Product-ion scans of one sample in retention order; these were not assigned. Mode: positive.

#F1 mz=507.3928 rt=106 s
(507.3917, 100),
(339.2907, 44),
(480.3098, 16),
(437.1744, 16),
(429.3676, 10),
(241.1287, 9),
(170.0912, 4),
(197.1397, 3),
(427.3445, 1),
(480.3720, 1)

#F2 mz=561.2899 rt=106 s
(507.3906, 100),
(339.2902, 14),
(437.1783, 10),
(241.1284, 7),
(480.3073, 6),
(170.0928, 6),
(501.1858, 4),
(429.3712, 4)

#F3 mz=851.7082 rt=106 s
(426.3580, 100),
(851.7072, 72),
(507.3912, 33),
(561.3016, 5),
(561.3998, 5),
(501.1799, 4)

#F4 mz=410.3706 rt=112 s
(149.0226, 100),
(59.0623, 68),
(410.3747, 58),
(393.2357, 14),
(167.0318, 7),
(251.0441, 7),
(252.0576, 4),
(113.1319, 4),
(333.1871, 3),
(279.1539, 3)

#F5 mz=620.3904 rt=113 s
(620.3951, 100),
(452.3764, 58),
(184.0734, 29),
(426.3612, 3)

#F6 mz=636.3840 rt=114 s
(636.3913, 100),
(184.0732, 35),
(620.3967, 26),
(441.9906, 3),
(618.0113, 2),
(452.3770, 2)

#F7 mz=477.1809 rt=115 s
(282.2792, 100),
(477.1841, 64),
(252.2686, 13),
(300.2881, 12),
(264.2698, 9),
(319.1958, 8),
(283.2631, 5),
(259.0633, 4),
(417.1713, 3),
(436.1740, 3)

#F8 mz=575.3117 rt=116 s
(510.3557, 100),
(184.0728, 50),
(492.3469, 19),
(575.3121, 11),
(327.2902, 5)

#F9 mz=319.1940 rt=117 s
(319.1945, 100),
(251.0466, 27),
(152.0637, 3),
(151.0951, 3),
(233.0353, 3),
(153.0703, 2),
(185.0509, 2),
(175.0160, 2),
(276.9985, 1),
(239.0931, 1)

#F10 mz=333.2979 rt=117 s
(319.1945, 100),
(251.0447, 15),
(319.2973, 11),
(333.2986, 9),
(151.0964, 7)

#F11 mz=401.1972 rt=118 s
(401.1983, 100),
(319.1935, 83),
(337.2085, 44),
(333.3032, 12),
(360.2236, 10),
(333.3308, 7),
(333.1465, 7),
(333.1942, 7),
(379.2507, 7),
(319.3009, 6)

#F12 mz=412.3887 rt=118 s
(59.0630, 100),
(412.3900, 77),
(217.0184, 64),
(401.1961, 11),
(401.3467, 10),
(218.0212, 9),
(319.1968, 4)

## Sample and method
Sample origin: Rattus norvegicus
Preparation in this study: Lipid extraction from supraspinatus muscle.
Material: supraspinatus muscle
Setting: right shoulder
Health: rotator cuff tear
Time: 0 days after surgery
Dataset: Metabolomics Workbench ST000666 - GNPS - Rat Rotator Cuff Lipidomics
